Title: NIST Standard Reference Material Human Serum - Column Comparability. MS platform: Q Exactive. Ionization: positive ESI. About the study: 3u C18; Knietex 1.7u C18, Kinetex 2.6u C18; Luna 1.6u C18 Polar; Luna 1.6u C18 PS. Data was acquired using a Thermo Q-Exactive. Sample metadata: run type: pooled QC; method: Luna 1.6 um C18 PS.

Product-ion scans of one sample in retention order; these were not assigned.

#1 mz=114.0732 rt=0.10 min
91.0573 -> 999; 73.0470 -> 182; 55.9348 -> 123
72.9373 -> 86; 90.9477 -> 59; 93.0366 -> 29
92.0568 -> 26; 114.0733 -> 25; 108.9582 -> 24
79.0211 -> 22

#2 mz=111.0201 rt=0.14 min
88.0042 -> 999; 97.0095 -> 954; 87.0041 -> 568
88.0231 -> 314; 79.0180 -> 290; 56.9652 -> 258
89.0019 -> 226; 98.0071 -> 222; 96.0093 -> 90
106.0148 -> 73; 70.9421 -> 29; 90.9475 -> 29
70.0129 -> 23; 72.9374 -> 22; 107.0127 -> 21
55.0547 -> 21; 77.0129 -> 20

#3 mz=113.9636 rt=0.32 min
91.0573 -> 999; 72.9373 -> 210; 73.0470 -> 174
90.9476 -> 150; 55.9348 -> 115; 108.9582 -> 55
113.9636 -> 31; 71.0293 -> 26; 93.0366 -> 26
81.0003 -> 20

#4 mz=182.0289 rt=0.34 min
159.0131 -> 999; 113.9636 -> 626; 131.9741 -> 448
130.9821 -> 173; 159.9691 -> 164; 144.9974 -> 155
116.9658 -> 134; 72.9373 -> 98; 141.9584 -> 93
156.9975 -> 73; 90.9476 -> 65; 160.0138 -> 62
112.9664 -> 42; 158.0168 -> 36; 158.9729 -> 21
139.9883 -> 21; 175.0086 -> 21

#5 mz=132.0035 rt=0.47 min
125.9609 -> 999; 122.0191 -> 734; 72.9373 -> 662
90.9476 -> 517; 97.0094 -> 488; 107.9504 -> 483
88.0042 -> 475; 71.9295 -> 466; 113.9636 -> 406
86.0965 -> 397; 99.0032 -> 378; 108.9582 -> 248
90.9032 -> 220; 89.9398 -> 195; 89.0019 -> 192
98.0072 -> 184; 55.9348 -> 126; 115.9639 -> 118
117.9593 -> 61; 74.9311 -> 60; 126.9606 -> 57
107.0124 -> 32

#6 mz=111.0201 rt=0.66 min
97.0095 -> 999; 88.0042 -> 961; 87.0040 -> 500
88.0231 -> 312; 79.0180 -> 301; 89.0019 -> 267
56.9652 -> 257; 98.0071 -> 239; 106.0147 -> 81
96.0092 -> 77; 70.0128 -> 27; 77.9988 -> 21

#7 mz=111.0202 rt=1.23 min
88.0043 -> 999; 97.0096 -> 948; 87.0041 -> 458
79.0181 -> 341; 88.0232 -> 339; 98.0072 -> 246
56.9653 -> 243; 89.0020 -> 205; 96.0093 -> 94
106.0149 -> 75; 70.0128 -> 35; 70.9420 -> 21

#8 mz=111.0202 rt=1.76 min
88.0043 -> 999; 97.0095 -> 993; 87.0041 -> 506
88.0231 -> 421; 79.0180 -> 408; 56.9652 -> 295
89.0020 -> 261; 98.0072 -> 240; 96.0093 -> 91
106.0148 -> 75; 70.0128 -> 31; 77.9989 -> 27
57.9353 -> 24; 77.0129 -> 23

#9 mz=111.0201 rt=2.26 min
88.0042 -> 999; 97.0095 -> 951; 87.0040 -> 420
79.0180 -> 359; 88.0231 -> 333; 56.9652 -> 270
89.0019 -> 239; 98.0071 -> 230; 96.0092 -> 84
106.0147 -> 76; 70.0129 -> 34; 70.9421 -> 21

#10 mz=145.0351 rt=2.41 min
122.0192 -> 999; 84.9597 -> 989; 102.9702 -> 342
120.9807 -> 246; 121.9661 -> 167; 97.0076 -> 101
118.9674 -> 64; 116.9723 -> 42; 56.9652 -> 39
100.1120 -> 38; 138.9916 -> 35; 85.9633 -> 27
145.0352 -> 26; 62.9293 -> 23; 119.9749 -> 21

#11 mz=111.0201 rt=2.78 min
97.0095 -> 999; 88.0042 -> 974; 87.0040 -> 444
79.0180 -> 320; 88.0231 -> 314; 98.0071 -> 253
56.9652 -> 228; 89.0019 -> 212; 96.0092 -> 90
106.0148 -> 89; 70.0127 -> 27; 57.9352 -> 25

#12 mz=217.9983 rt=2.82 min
194.9431 -> 999; 176.9714 -> 683; 194.9826 -> 392
146.9611 -> 361; 128.9504 -> 255; 90.9475 -> 85
195.9439 -> 77; 201.9438 -> 67; 73.9977 -> 62
63.9256 -> 57; 60.9906 -> 52

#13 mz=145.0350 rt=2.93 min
122.0191 -> 999; 84.9597 -> 968; 102.9701 -> 333
120.9807 -> 255; 121.9660 -> 182; 97.0075 -> 78
118.9673 -> 56; 100.1118 -> 52; 138.9914 -> 43
56.9652 -> 42; 116.9720 -> 40; 62.9294 -> 38
119.9751 -> 28; 85.9629 -> 27; 145.0351 -> 22

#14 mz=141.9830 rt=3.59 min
88.0232 -> 999; 79.0180 -> 894; 113.9637 -> 549
118.9677 -> 417; 131.9743 -> 381; 120.0237 -> 345
72.9374 -> 298; 90.9477 -> 205; 56.9652 -> 100
116.9722 -> 94; 97.0077 -> 86; 108.9584 -> 84
70.0128 -> 80; 97.0284 -> 75; 56.9427 -> 71
139.9881 -> 56; 59.9307 -> 51; 128.9507 -> 50
141.9824 -> 45; 55.9348 -> 43

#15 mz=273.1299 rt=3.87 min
273.1307 -> 999; 250.9386 -> 207; 232.9282 -> 196
192.9618 -> 160; 224.8988 -> 149; 250.8774 -> 125
84.9597 -> 123; 206.8887 -> 73; 215.9775 -> 72
210.9724 -> 64; 194.9111 -> 56; 204.9335 -> 56
222.9422 -> 43; 184.9559 -> 42; 224.9205 -> 42
176.9386 -> 41; 214.9157 -> 38; 107.9559 -> 36
194.8932 -> 34

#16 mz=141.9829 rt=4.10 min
88.0232 -> 999; 79.0180 -> 884; 118.9676 -> 212
113.9637 -> 196; 120.0235 -> 125; 131.9742 -> 124
56.9652 -> 101; 72.9374 -> 100; 70.0128 -> 79
97.0284 -> 77; 90.9476 -> 75; 116.9721 -> 57
97.0076 -> 37; 59.9306 -> 32; 56.9427 -> 28
108.9582 -> 28; 60.9581 -> 20

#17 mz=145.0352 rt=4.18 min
122.0192 -> 999; 84.9598 -> 501; 121.9661 -> 397
102.9702 -> 169; 120.9808 -> 128; 100.1121 -> 103
97.0076 -> 91; 62.9294 -> 73; 118.9674 -> 46
90.0195 -> 40; 81.0144 -> 36; 103.9556 -> 33
116.9720 -> 31; 145.0351 -> 29; 56.9652 -> 25
123.0226 -> 21

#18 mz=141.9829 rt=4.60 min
88.0232 -> 999; 79.0180 -> 990; 118.9674 -> 214
113.9636 -> 149; 131.9742 -> 104; 56.9652 -> 100
120.0236 -> 91; 70.0128 -> 83; 97.0284 -> 69
72.9373 -> 68; 90.9477 -> 53; 116.9721 -> 44
108.9582 -> 27; 59.9306 -> 25

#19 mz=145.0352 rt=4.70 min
122.0192 -> 999; 121.9661 -> 559; 84.9598 -> 433
102.9702 -> 154; 120.9808 -> 113; 97.0076 -> 109
100.1121 -> 94; 62.9294 -> 92; 90.0196 -> 79
81.0143 -> 70; 118.9673 -> 42; 103.9556 -> 35
145.0352 -> 31; 116.9717 -> 28; 56.9652 -> 27

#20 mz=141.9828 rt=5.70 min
88.0231 -> 999; 79.0180 -> 986; 118.9673 -> 130
56.9652 -> 106; 70.0128 -> 102; 113.9636 -> 84
97.0283 -> 78; 131.9742 -> 47; 72.9374 -> 35
90.9476 -> 31; 116.9718 -> 29; 120.0237 -> 26

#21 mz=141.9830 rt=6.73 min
79.0180 -> 999; 88.0232 -> 970; 118.9673 -> 137
56.9653 -> 108; 70.0128 -> 98; 113.9636 -> 85
97.0284 -> 71; 131.9742 -> 64; 72.9374 -> 44
116.9718 -> 33; 90.9476 -> 31

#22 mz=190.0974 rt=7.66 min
149.0235 -> 999; 113.9636 -> 686; 131.9743 -> 603
105.9629 -> 313; 128.0194 -> 300; 71.0606 -> 256
159.9689 -> 235; 190.0961 -> 222; 96.9948 -> 217
123.9638 -> 216; 167.9769 -> 180; 139.9814 -> 173
141.9583 -> 162; 158.9604 -> 160; 121.9660 -> 156
148.9766 -> 143; 123.9723 -> 129; 116.9660 -> 119
90.9478 -> 104; 166.9874 -> 75; 149.9541 -> 73
144.9819 -> 71

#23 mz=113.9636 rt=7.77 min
71.0294 -> 999; 80.0346 -> 418; 91.0009 -> 230
99.0061 -> 173; 90.0007 -> 147; 100.0060 -> 134
72.9374 -> 117; 83.0605 -> 102; 90.9477 -> 85
91.0574 -> 76; 100.0243 -> 40; 91.9996 -> 36
59.0609 -> 32; 96.0809 -> 31; 95.0603 -> 30
68.0498 -> 23; 62.0242 -> 22; 108.9584 -> 22
72.0811 -> 21

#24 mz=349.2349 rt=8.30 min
349.2355 -> 999; 90.9766 -> 126; 71.0860 -> 111
151.0963 -> 92; 227.2004 -> 91; 89.0600 -> 65
257.8780 -> 62; 186.8878 -> 61; 152.8974 -> 60
57.0702 -> 55; 122.9442 -> 55; 73.9230 -> 48

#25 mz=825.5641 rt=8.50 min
184.0732 -> 999; 86.0965 -> 519; 162.9548 -> 174
146.9814 -> 109; 125.0000 -> 49; 185.0767 -> 41
104.1069 -> 37; 502.3309 -> 28; 557.1003 -> 28
415.9435 -> 27; 91.9249 -> 25; 194.8641 -> 25
91.9300 -> 23; 81.0697 -> 22

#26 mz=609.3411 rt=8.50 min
609.3382 -> 999; 184.0736 -> 227; 221.0800 -> 48
150.9895 -> 43; 77.0206 -> 36; 105.1293 -> 34

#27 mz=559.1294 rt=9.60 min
559.1313 -> 999; 91.0575 -> 302; 359.0677 -> 177
358.0681 -> 145; 357.0684 -> 118; 225.0622 -> 114
93.0543 -> 111; 287.0073 -> 56; 301.0578 -> 55
360.0652 -> 50; 227.0402 -> 49; 303.0588 -> 43
92.0566 -> 42; 226.0635 -> 40; 300.0613 -> 37
302.0587 -> 34; 224.0658 -> 32; 289.0043 -> 31
73.0471 -> 29; 225.0419 -> 26; 467.6764 -> 25
92.8934 -> 25

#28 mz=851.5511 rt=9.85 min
184.0732 -> 999; 86.0965 -> 380; 146.9815 -> 347
562.5917 -> 38; 600.5007 -> 38; 185.0770 -> 37
491.8583 -> 37; 109.1017 -> 34; 410.8545 -> 33
60.0814 -> 27

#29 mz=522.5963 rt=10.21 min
522.5975 -> 999; 311.2938 -> 181; 184.0741 -> 55
453.7953 -> 37; 146.9033 -> 37; 332.3459 -> 33
123.0128 -> 33; 62.0015 -> 32

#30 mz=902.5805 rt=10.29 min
184.0731 -> 999; 146.9818 -> 668; 86.0966 -> 291
834.5756 -> 90; 549.0098 -> 70; 125.0006 -> 68
121.0895 -> 65; 66.0827 -> 58; 124.1453 -> 54
70.0408 -> 51

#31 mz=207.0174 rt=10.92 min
165.1136 -> 999; 115.9641 -> 928; 133.9747 -> 544
184.0739 -> 280; 124.0869 -> 232; 166.0979 -> 202
156.9909 -> 102; 148.0874 -> 100; 184.0013 -> 81
83.0604 -> 71; 132.1539 -> 59; 73.0649 -> 58
158.0717 -> 50

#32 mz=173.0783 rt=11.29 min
173.0787 -> 999; 100.1123 -> 96; 113.0704 -> 64
130.0614 -> 57; 63.0848 -> 50

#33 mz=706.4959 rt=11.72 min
495.2654 -> 999; 439.2032 -> 662; 607.3890 -> 511
551.3278 -> 499; 383.1412 -> 282; 663.4567 -> 118
496.2696 -> 116; 327.0787 -> 93; 565.4318 -> 62
608.3924 -> 62; 169.8427 -> 54; 346.9841 -> 51
105.9780 -> 50; 91.9284 -> 49; 181.8446 -> 44
111.9375 -> 40

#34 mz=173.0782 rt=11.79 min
173.0787 -> 999; 100.1122 -> 80; 128.1440 -> 65
51.9279 -> 27

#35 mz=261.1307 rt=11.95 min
261.1306 -> 999; 107.9667 -> 113; 233.0721 -> 88
232.8821 -> 70; 154.8568 -> 67; 78.0877 -> 61
111.9242 -> 58; 107.9354 -> 57; 70.8901 -> 54
73.9249 -> 53

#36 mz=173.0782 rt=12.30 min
173.0785 -> 999; 100.1123 -> 60; 124.9920 -> 33
55.0746 -> 31; 67.0754 -> 30

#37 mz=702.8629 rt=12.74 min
226.9515 -> 999; 90.9766 -> 567; 158.9641 -> 565
362.9267 -> 152; 294.9380 -> 58; 430.9135 -> 29
227.9555 -> 23

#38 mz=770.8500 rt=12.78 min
226.9515 -> 999; 158.9641 -> 408; 90.9766 -> 365
184.0732 -> 354; 362.9266 -> 221; 430.9139 -> 92
146.9816 -> 71; 86.0964 -> 56; 294.9377 -> 46

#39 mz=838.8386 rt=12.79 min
184.0733 -> 999; 86.0965 -> 324; 146.9817 -> 308
226.9514 -> 244; 158.9641 -> 95; 185.0769 -> 76
362.9263 -> 75; 90.9766 -> 67; 655.4862 -> 55
125.0000 -> 49; 430.9144 -> 45; 655.6253 -> 38
87.0999 -> 28; 95.0855 -> 26; 656.4932 -> 26
71.0732 -> 25; 81.0699 -> 21; 654.6172 -> 20
60.0811 -> 20; 57.0703 -> 20

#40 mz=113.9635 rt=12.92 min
71.0293 -> 999; 80.0345 -> 298; 91.0010 -> 192
100.0242 -> 48; 83.0604 -> 40; 90.0007 -> 39
100.0059 -> 35; 99.0059 -> 35; 91.9995 -> 31
72.9373 -> 30; 90.9476 -> 23; 62.0239 -> 21

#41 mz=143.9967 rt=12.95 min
79.0180 -> 999; 88.0231 -> 620; 121.9660 -> 214
56.9652 -> 131; 70.0127 -> 115; 84.9597 -> 73
62.9294 -> 38; 102.9701 -> 25; 81.0143 -> 23

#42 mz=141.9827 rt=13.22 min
79.0180 -> 999; 88.0232 -> 995; 113.9637 -> 630
131.9742 -> 409; 72.9373 -> 315; 90.9477 -> 236
120.0236 -> 206; 118.9677 -> 108; 56.9652 -> 106
70.0127 -> 102; 108.9583 -> 87; 97.0284 -> 81
56.9427 -> 69; 97.0076 -> 54; 116.9724 -> 35
84.9598 -> 25; 55.9348 -> 23

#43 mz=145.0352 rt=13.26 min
122.0192 -> 999; 84.9598 -> 503; 121.9661 -> 340
102.9703 -> 174; 120.9808 -> 139; 97.0076 -> 96
62.9294 -> 66; 90.0196 -> 43; 81.0144 -> 36
145.0352 -> 29; 103.9554 -> 28; 56.9652 -> 26
118.9673 -> 21

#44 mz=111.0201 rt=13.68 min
97.0095 -> 999; 88.0042 -> 995; 87.0041 -> 778
88.0231 -> 478; 79.0180 -> 434; 56.9652 -> 340
89.0019 -> 242; 98.0071 -> 224; 96.0092 -> 133
106.0148 -> 73; 70.9421 -> 38; 70.0128 -> 36
107.0124 -> 36; 57.9352 -> 28; 90.9476 -> 28
88.9522 -> 27; 72.9373 -> 23; 77.9988 -> 22
60.0448 -> 21

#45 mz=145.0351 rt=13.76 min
84.9598 -> 999; 122.0192 -> 944; 102.9703 -> 340
120.9808 -> 256; 121.9661 -> 151; 97.0076 -> 89
118.9673 -> 70; 116.9720 -> 50; 56.9652 -> 45
138.9914 -> 37; 90.9478 -> 31; 55.9349 -> 31
62.9293 -> 25; 119.9755 -> 23

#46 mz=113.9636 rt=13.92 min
91.0574 -> 999; 55.9349 -> 357; 72.9374 -> 315
90.9477 -> 203; 73.0471 -> 175; 108.9583 -> 89
113.9636 -> 46; 93.0366 -> 35; 71.0293 -> 29
96.0808 -> 28; 71.9405 -> 22; 83.0606 -> 21
88.9685 -> 21

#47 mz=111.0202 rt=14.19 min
88.0043 -> 999; 97.0096 -> 964; 87.0041 -> 593
79.0181 -> 388; 88.0232 -> 380; 56.9653 -> 302
89.0020 -> 241; 98.0072 -> 223; 96.0093 -> 120
106.0148 -> 81; 70.0128 -> 35; 90.9475 -> 23
57.9353 -> 23

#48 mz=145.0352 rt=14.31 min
122.0192 -> 999; 84.9598 -> 885; 102.9702 -> 303
120.9808 -> 210; 121.9661 -> 165; 97.0076 -> 99
118.9673 -> 53; 56.9653 -> 47; 138.9914 -> 42
62.9294 -> 32; 116.9721 -> 29; 90.9478 -> 23

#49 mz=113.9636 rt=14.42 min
91.0574 -> 999; 73.0470 -> 187; 72.9374 -> 146
55.9349 -> 146; 90.9477 -> 114; 108.9583 -> 42
93.0367 -> 33
